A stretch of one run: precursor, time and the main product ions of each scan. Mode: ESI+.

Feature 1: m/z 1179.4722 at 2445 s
strong (>30%): 964.7424 967.6876
medium (5-30%): 923.8268 963.7576 965.7724 968.7864 1115.2712
weak (<5%): 1110.7510 1176.6194

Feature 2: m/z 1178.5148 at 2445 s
strong (>30%): 963.6341 964.6643 967.8671 1109.9297
medium (5-30%): 923.8813 965.7252 1107.8240 1108.9659 1110.8799 1175.8947 1176.7703
weak (<5%): 966.8104 1159.6125

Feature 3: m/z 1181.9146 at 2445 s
strong (>30%): 967.7606 968.8264
medium (5-30%): 652.5340 969.8022 1107.3917 1115.5320 1116.2585 1118.5344 1127.5245 1162.5469 1163.7372 1174.8611 1175.4855
weak (<5%): 468.3183

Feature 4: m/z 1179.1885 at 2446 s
strong (>30%): 964.8179 967.7400
medium (5-30%): 923.8361 963.8220 965.7177 968.7878 1115.2051 1176.0692 1176.9453
weak (<5%): 924.9612

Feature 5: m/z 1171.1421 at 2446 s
strong (>30%): 1096.7006 1151.7681 1153.2391
medium (5-30%): 1035.7281 1103.6632
weak (<5%): 784.6038

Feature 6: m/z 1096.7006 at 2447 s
strong (>30%): 653.4964 654.4105 766.5193 767.6469 996.6529 997.7832
medium (5-30%): 554.3889 555.4276 635.2717 864.6387 865.8168 1018.6541 1038.1680 1067.8976

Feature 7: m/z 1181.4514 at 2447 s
strong (>30%): 967.7486 968.7598
medium (5-30%): 652.4922 967.0606 969.6797 1104.5726 1115.4707 1116.3492 1127.3105 1161.8127 1162.7827 1174.9185
weak (<5%): 1118.3813

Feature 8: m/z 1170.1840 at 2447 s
strong (>30%): 1151.7972 1152.7782
medium (5-30%): 385.3369 414.3569 941.5638 1031.6624 1032.6976 1035.7249 1096.3256 1099.5677 1151.1753 1153.7783
weak (<5%): 309.2617 1103.6997

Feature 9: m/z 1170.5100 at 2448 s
strong (>30%): 1151.7882 1152.8602
medium (5-30%): 385.3107 414.4364 1031.5513 1032.6006 1035.7938 1096.1155 1096.7913 1099.4890 1103.6409 1153.7390
weak (<5%): 353.2083

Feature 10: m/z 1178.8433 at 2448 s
strong (>30%): 963.7056 964.7278 967.7853
medium (5-30%): 923.7077 963.0731 965.6971 966.8625 1107.6768 1108.9827 1110.0125 1175.9965
weak (<5%): 1158.8740 1159.7924 1177.1276

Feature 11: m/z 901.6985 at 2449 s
strong (>30%): 869.7410 883.6682 884.6548
medium (5-30%): 249.0088 870.7310

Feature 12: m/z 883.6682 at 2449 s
strong (>30%): 249.1235 529.3445 585.4769
medium (5-30%): 231.1378 319.3494 449.4080 530.4009 586.4990 603.3860
weak (<5%): 435.4397

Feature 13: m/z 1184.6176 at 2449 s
strong (>30%): 652.7197 969.8487 1107.8156 1108.5281 1115.7598 1116.5669 1118.2576 1119.0499 1120.0719 1128.1108 1162.4576 1174.7339 1175.7410 1181.3417

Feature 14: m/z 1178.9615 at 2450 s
strong (>30%): 963.7086 964.7311 967.7536
medium (5-30%): 923.8074 965.7559 1107.8314 1110.1426 1175.9677 1177.0103
weak (<5%): 924.6288 963.0637 1108.7877

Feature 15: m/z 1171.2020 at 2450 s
strong (>30%): 1096.5953 1151.7244 1153.1897
medium (5-30%): 653.4368 766.5502 1035.7483 1036.7666 1097.4238 1152.5385
weak (<5%): 784.5983 1032.7466 1103.6898 1107.3927

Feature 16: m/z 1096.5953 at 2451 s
strong (>30%): 483.3802 554.4827 653.4406 766.7303 865.6890
medium (5-30%): 536.6494 654.6092 767.9520 864.8115 866.7466 996.6679 997.3604 1018.6419 1067.6694

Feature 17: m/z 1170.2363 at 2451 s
strong (>30%): 1151.7369 1152.8000
medium (5-30%): 414.4106 1031.6211 1032.6320 1035.5797 1096.1683 1099.5574 1153.8027
weak (<5%): 385.4325 529.4739 899.7050 1100.6763 1121.7627

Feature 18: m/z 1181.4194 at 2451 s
strong (>30%): 967.7283 968.7579
medium (5-30%): 652.5817 822.7262 969.8708 1115.4658 1116.2192 1118.3119 1127.4578 1161.7026 1162.7256 1174.7942
weak (<5%): 468.3329 1163.9188

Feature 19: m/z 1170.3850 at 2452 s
strong (>30%): 1151.7979 1152.9099
medium (5-30%): 341.3666 353.2679 414.3925 1031.7109 1032.6694 1035.7595 1096.0872 1096.7731 1099.4882 1103.6505 1153.9189
weak (<5%): 1033.5946

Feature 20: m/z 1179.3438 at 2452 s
strong (>30%): 964.8124 967.6973
medium (5-30%): 923.8653 924.9642 963.8423 965.8632 968.7999 1115.1456 1176.1260 1177.2609
weak (<5%): 1108.8700 1109.7976

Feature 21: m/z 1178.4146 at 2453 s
strong (>30%): 963.8240 964.8063 967.8372 1109.6978
medium (5-30%): 923.8330 965.7812 967.0305 1107.9056 1110.5525 1175.9412 1176.8274
weak (<5%): 962.8891 1111.6021

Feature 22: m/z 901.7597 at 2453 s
strong (>30%): 869.7090 883.6666 884.7676
medium (5-30%): 249.0624 870.7595

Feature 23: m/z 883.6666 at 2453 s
strong (>30%): 249.0670 337.4177 529.3577 585.4805
medium (5-30%): 217.0774 231.0613 449.3460 530.4351 586.4548 603.3373 604.5276 653.7910
weak (<5%): 571.7427

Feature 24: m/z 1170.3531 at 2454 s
strong (>30%): 1151.7172 1152.8304
medium (5-30%): 309.2600 414.3629 1031.5701 1032.6979 1035.8573 1096.1472 1096.9696 1099.5951 1103.5547 1153.8057

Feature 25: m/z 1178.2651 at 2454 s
strong (>30%): 963.6100 964.7175 967.7775 1175.0372
medium (5-30%): 923.7700 965.7795 967.1287 1107.7108 1108.8958 1109.8557 1139.7715 1175.9535
weak (<5%): 807.6829 1157.8217

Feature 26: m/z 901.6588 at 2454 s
strong (>30%): 869.6171 883.5513 884.6537
medium (5-30%): 249.0797 870.6537

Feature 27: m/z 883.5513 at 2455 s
strong (>30%): 249.0167 529.3466 585.4549
medium (5-30%): 217.1320 231.1204 357.2522 449.4864 530.3580 571.3818 586.4006 603.4493 653.6188
weak (<5%): 491.5732

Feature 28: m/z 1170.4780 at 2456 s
strong (>30%): 1151.8009 1152.8555
medium (5-30%): 385.3793 414.3572 1031.6404 1035.8248 1096.2092 1096.8683 1103.5027 1153.8301
weak (<5%): 1032.9127 1099.5056

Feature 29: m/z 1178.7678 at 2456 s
strong (>30%): 963.6306 964.7181 967.8438
medium (5-30%): 923.8391 965.7898 966.9792 1107.8030 1176.0055 1177.0332
weak (<5%): 1108.8622 1110.6248 1158.3276

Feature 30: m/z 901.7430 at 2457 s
strong (>30%): 869.6495 883.6237 884.6196
medium (5-30%): 248.9594 870.6574

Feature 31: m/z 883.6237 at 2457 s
strong (>30%): 249.0769 337.4048 529.4128 585.4203
medium (5-30%): 217.1195 231.0863 338.3755 357.3649 435.5115 449.4603 530.5533 586.5455 603.5095 604.4257

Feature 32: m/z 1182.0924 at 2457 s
strong (>30%): 967.8292 968.7895
medium (5-30%): 652.5490 967.2153 969.7969 1107.2100 1107.9379 1115.1469 1115.9435 1118.5952 1127.7284 1161.9709 1163.0757 1175.0786

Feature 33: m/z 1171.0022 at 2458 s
strong (>30%): 1096.7190 1151.8810 1152.8774
medium (5-30%): 385.3289 414.4083 1031.6221 1035.7163 1036.9327 1095.9999 1151.1908 1153.9163
weak (<5%): 485.5088 1103.7317 1154.7622

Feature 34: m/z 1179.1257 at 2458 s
strong (>30%): 964.7832 967.6850
medium (5-30%): 923.7346 963.7037 965.8738 968.7949 1110.2240 1159.8142 1176.0291 1176.9065
weak (<5%): 1108.7410 1118.3273

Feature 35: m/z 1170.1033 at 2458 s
strong (>30%): 1151.6978 1152.7560
medium (5-30%): 385.3421 414.2600 1031.6512 1035.6781 1099.5461 1149.9055 1153.7866
weak (<5%): 309.2348 341.2277 353.2632 1103.7368 1107.9381

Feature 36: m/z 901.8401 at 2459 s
strong (>30%): 869.6980 883.6536 884.6017
medium (5-30%): 249.0401 870.6494

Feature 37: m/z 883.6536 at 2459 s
strong (>30%): 248.9996 337.3948 529.3588 585.3994
medium (5-30%): 231.0876 338.3949 357.4162 435.3969 449.5329 491.4936 530.4670 586.4811 603.4887 653.6984

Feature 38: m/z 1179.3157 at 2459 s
strong (>30%): 967.7238
medium (5-30%): 923.7605 924.6879 963.6501 964.6436 965.6639 968.7776 1176.0270 1177.0814
weak (<5%): 1115.3633 1143.9871

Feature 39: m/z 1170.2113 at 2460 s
strong (>30%): 1151.7651 1152.7910
medium (5-30%): 309.2318 414.3934 1031.6566 1035.7822 1153.8992
weak (<5%): 385.3611 899.5325 941.8347 1099.5813 1103.4727 1149.6589 1154.8350

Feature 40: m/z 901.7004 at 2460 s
strong (>30%): 869.6265 883.6330 884.6779
medium (5-30%): 249.0292 870.7049

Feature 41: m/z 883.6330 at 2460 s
strong (>30%): 249.0559 529.3071 585.4101
medium (5-30%): 216.9799 231.0832 435.3537 530.4144 571.5372 586.4688 603.4525 604.3912
weak (<5%): 339.3986

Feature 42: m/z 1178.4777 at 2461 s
strong (>30%): 963.7571 964.7100 967.8110
medium (5-30%): 923.7437 965.9175 967.1269 1038.9202 1107.7418 1108.6829 1109.8354 1162.3135 1175.4303 1176.1464 1176.9373

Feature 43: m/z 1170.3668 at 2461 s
strong (>30%): 1151.7992 1152.7986
medium (5-30%): 385.3955 414.3787 1031.6978 1035.6650 1096.4006 1103.4506 1151.1716 1153.8658
weak (<5%): 341.2543 899.6851 1121.7249 1154.8853

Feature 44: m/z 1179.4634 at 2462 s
strong (>30%): 967.6497 968.8023
medium (5-30%): 923.6935 963.8176 964.8674 965.7827 1115.3599 1176.5187
weak (<5%): 1177.2592

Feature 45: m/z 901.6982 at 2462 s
strong (>30%): 869.6464 883.5953 884.6350
medium (5-30%): 249.1429 870.6478

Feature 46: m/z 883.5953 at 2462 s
strong (>30%): 249.0862 529.3237 585.5522
medium (5-30%): 217.0887 231.0950 435.4909 530.4533 586.5325 603.4108
weak (<5%): 571.5291

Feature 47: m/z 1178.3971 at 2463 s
strong (>30%): 963.6760 964.6959 967.7170
medium (5-30%): 923.8970 965.5886 1107.6678 1109.8041 1175.8513
weak (<5%): 995.2088 1108.9812 1131.2590 1153.5511 1158.5637

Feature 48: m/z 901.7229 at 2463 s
strong (>30%): 869.6187 883.6142 884.6955
medium (5-30%): 249.1199 870.7354

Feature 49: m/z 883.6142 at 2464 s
strong (>30%): 249.0762 529.3967 585.3932
medium (5-30%): 217.1000 231.1239 357.3583 449.5244 530.3517 586.4778 603.4615 653.5646
weak (<5%): 635.5922

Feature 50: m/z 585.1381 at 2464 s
strong (>30%): 450.4737 459.0330
medium (5-30%): 221.1767 265.3221 333.8318 341.3265 355.9034 378.0036 385.3351 399.6742 460.0554 541.1094 563.2189 564.5201

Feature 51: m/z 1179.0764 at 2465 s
strong (>30%): 967.7679
medium (5-30%): 923.7154 963.6330 964.6575 965.6774 968.8777 1175.9358 1177.1184
weak (<5%): 924.8978 1108.8754 1159.0078 1159.8463

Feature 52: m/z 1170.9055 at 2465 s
strong (>30%): 1151.7974 1152.8331
medium (5-30%): 385.4371 397.4769 414.3345 1035.7362 1036.7886 1096.2253 1096.9337 1150.9425 1153.9166
weak (<5%): 341.3355 1031.6917 1103.6633

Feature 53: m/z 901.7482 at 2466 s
strong (>30%): 869.7410 883.6924 884.6467
medium (5-30%): 249.0817 870.7962

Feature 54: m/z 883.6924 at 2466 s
strong (>30%): 248.9781 337.3535 529.3549 585.4128
medium (5-30%): 217.1473 231.1457 357.4155 449.5235 530.3356 571.3666 586.4292 603.4021 604.5258
weak (<5%): 653.5496

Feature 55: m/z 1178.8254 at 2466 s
strong (>30%): 963.8022 967.7585
medium (5-30%): 923.8389 924.8999 964.8314 965.8405 967.0710 1107.7805 1176.0055 1176.8319
weak (<5%): 1108.6329

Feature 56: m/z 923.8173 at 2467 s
strong (>30%): 271.0515 642.4401 643.4095 675.8788 755.7592 756.8526 811.7426 891.7552 892.7855 905.8524
medium (5-30%): 363.1713 641.4269 676.8505 906.7393

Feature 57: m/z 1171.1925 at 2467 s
strong (>30%): 1096.6433 1151.8046 1152.8198
medium (5-30%): 309.2001 341.3450 385.4211 414.3751 1035.6519 1036.7485 1095.9487 1103.5840 1151.0979 1153.7993 1154.8082

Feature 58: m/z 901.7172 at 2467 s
strong (>30%): 869.7390 883.6692 884.6403
medium (5-30%): 249.0718 870.7048

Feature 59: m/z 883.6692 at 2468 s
strong (>30%): 249.0074 337.3572 529.4337 585.4595
medium (5-30%): 217.0722 231.0524 435.4428 449.4703 530.3984 571.3958 586.5079 603.5114 653.8381

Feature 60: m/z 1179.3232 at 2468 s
strong (>30%): 923.7785 967.7418
medium (5-30%): 924.6499 963.6899 964.7659 965.7665 968.8301 1176.7981
weak (<5%): 1108.6497

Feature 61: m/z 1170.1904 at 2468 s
strong (>30%): 1151.8831 1152.7747
medium (5-30%): 265.1473 353.3633 385.1959 414.3312 941.8388 1031.6262 1035.7773 1096.0969 1103.4132 1149.7317 1150.9324 1153.8446

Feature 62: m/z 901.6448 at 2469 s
strong (>30%): 869.7656 883.6686 884.6758
medium (5-30%): 249.0925 870.7034

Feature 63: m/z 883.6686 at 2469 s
strong (>30%): 249.1120 529.3867 585.4133
medium (5-30%): 231.1288 319.3878 338.2841 357.3793 435.4342 449.5119 530.4990 586.5048 603.4385 653.6702
weak (<5%): 217.0505

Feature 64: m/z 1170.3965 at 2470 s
strong (>30%): 1151.1262 1151.8967 1152.8668
medium (5-30%): 309.2977 396.9725 414.2593 617.4831 899.6301 1031.5635 1035.8262 1096.1677 1103.5840 1121.6748 1153.8440

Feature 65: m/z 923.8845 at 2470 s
strong (>30%): 270.9851 643.4819 675.8243 755.7860 756.7997 811.7679 891.6899 892.7578 905.7831
medium (5-30%): 457.4345 642.4498 676.7849 812.6848 906.7769

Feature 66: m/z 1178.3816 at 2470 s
strong (>30%): 963.6655 967.8271 1176.0735
medium (5-30%): 923.7395 961.9275 964.8027 965.8484 1039.8467 1107.8260 1109.9417 1110.9685 1143.5449 1159.8103
weak (<5%): 924.6968

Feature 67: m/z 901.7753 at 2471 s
strong (>30%): 869.6875 883.6154 884.6390
medium (5-30%): 249.0563 870.6884

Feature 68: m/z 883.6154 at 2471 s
strong (>30%): 248.9775 529.4282 585.4055
medium (5-30%): 217.1134 231.0761 357.3444 530.4856 586.5874 603.4359 604.3860 653.7305
weak (<5%): 571.3909

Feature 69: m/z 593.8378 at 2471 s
strong (>30%): 584.1565 584.9691 585.6791
medium (5-30%): 309.3855 459.0681
weak (<5%): 400.0485 460.0671 575.3760

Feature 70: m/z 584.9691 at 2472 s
strong (>30%): 458.9992
medium (5-30%): 177.2175 199.1268 221.2195 251.7446 265.2844 273.7910 356.0046 399.7799 450.4568 459.9037 541.1138 563.2709
weak (<5%): 385.3907

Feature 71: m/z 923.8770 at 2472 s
strong (>30%): 271.0810 643.5208 675.7713 755.8810 811.8138 891.7278 905.7070
medium (5-30%): 289.0542 457.5397 676.7302 756.9128 812.7545 892.6767 906.7077

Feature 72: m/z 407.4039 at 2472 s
strong (>30%): 360.3901
medium (5-30%): 361.3969
weak (<5%): 362.4046

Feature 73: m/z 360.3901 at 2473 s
strong (>30%): 301.1099 343.2283
medium (5-30%): 345.2859

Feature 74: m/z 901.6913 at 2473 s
strong (>30%): 869.7283 883.6852 884.7530
medium (5-30%): 249.0669 870.7009

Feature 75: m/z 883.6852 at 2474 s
strong (>30%): 248.9892 337.3763 529.3095 585.4691
medium (5-30%): 217.0262 231.0829 357.3769 435.5214 449.5038 530.3387 586.3371 603.5566
weak (<5%): 193.2161

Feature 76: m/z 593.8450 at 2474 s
strong (>30%): 584.2175 584.9922 585.6800
medium (5-30%): 251.8823 400.0366 458.8389 575.4475 576.6776 586.5920
weak (<5%): 356.0002 541.2037

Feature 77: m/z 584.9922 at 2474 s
strong (>30%): 450.4849 459.0374
medium (5-30%): 133.0792 177.1715 221.2291 229.7959 273.8333 355.7709 377.7119 399.8477 460.0197 541.0516 563.2171 564.4494

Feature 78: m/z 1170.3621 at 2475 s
strong (>30%): 1150.9417 1151.8236 1152.7959
medium (5-30%): 309.3301 353.3742 385.4308 414.2418 1031.7012 1035.7565 1096.1519 1150.0394 1153.8606
weak (<5%): 341.3097 397.2440

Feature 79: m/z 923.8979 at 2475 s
strong (>30%): 271.0344 643.4251 675.7563 755.8085 811.7748 891.8487 892.8535 905.7645
medium (5-30%): 289.1672 457.4512 676.8766 756.8146 812.7849 906.7720

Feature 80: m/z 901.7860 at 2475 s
strong (>30%): 869.7539 883.6710 884.6841
medium (5-30%): 249.1123 870.6924

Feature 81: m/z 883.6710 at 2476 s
strong (>30%): 249.1078 529.3415 585.4480
medium (5-30%): 217.0808 231.1185 357.3632 449.3511 491.5092 530.4788 586.5942 603.3851
weak (<5%): 250.1222 435.4673 604.4036

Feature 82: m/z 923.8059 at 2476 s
strong (>30%): 271.1273 643.4724 675.8816 755.7983 756.8168 811.9003 891.7625 892.7801 905.8784
medium (5-30%): 289.1694 457.3757 676.8117 812.8354 906.8369

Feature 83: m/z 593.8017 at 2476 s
strong (>30%): 584.2059 585.2121
medium (5-30%): 458.8729 459.5478 586.1954
weak (<5%): 575.5016

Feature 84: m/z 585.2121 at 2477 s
strong (>30%): 450.4121 458.8091 459.5391
medium (5-30%): 133.1046 177.1951 207.8763 221.0881 265.2085 273.7549 295.7630 334.0549 356.0113 377.9527 399.7377

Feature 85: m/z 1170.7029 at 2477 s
strong (>30%): 1150.7255 1151.7959 1152.8228
medium (5-30%): 309.3682 353.2305 385.4115 414.3198 485.4792 1035.7527 1096.1807 1096.9287 1103.4142 1153.7949
weak (<5%): 945.6672

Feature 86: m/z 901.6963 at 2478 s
strong (>30%): 869.6851 883.6132 884.6546
medium (5-30%): 249.0685 870.7676

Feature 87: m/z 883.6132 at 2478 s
strong (>30%): 248.9923 529.4010 585.3731
medium (5-30%): 217.2350 231.0941 357.3062 435.4525 449.4529 450.4532 530.3588 586.3748 603.4214
weak (<5%): 571.2690 653.4818

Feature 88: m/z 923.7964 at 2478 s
strong (>30%): 271.0710 755.7125 891.7403 923.7933
medium (5-30%): 289.1060 643.4506 675.7990 676.7955 756.7540 811.7958 812.9430 892.7484 905.7560 906.8672

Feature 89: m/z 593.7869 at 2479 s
strong (>30%): 584.1888 584.9932 585.6870
medium (5-30%): 309.3528 458.8380
weak (<5%): 273.8501 399.9077 576.5726

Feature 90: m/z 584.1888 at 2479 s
strong (>30%): 450.3359 458.8259 459.4881
medium (5-30%): 133.0644 177.2151 207.8078 221.0165 265.2715 273.8462 295.7885 398.8253 399.7514 451.0656 562.9958

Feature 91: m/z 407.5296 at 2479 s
strong (>30%): 360.3607
medium (5-30%): 361.4100

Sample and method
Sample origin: Natrarchaeobius chitinivorans
Instrument: LTQ XL
Setting: hypersaline lake isolate
Material: archaeal biomass lipid extract
Title: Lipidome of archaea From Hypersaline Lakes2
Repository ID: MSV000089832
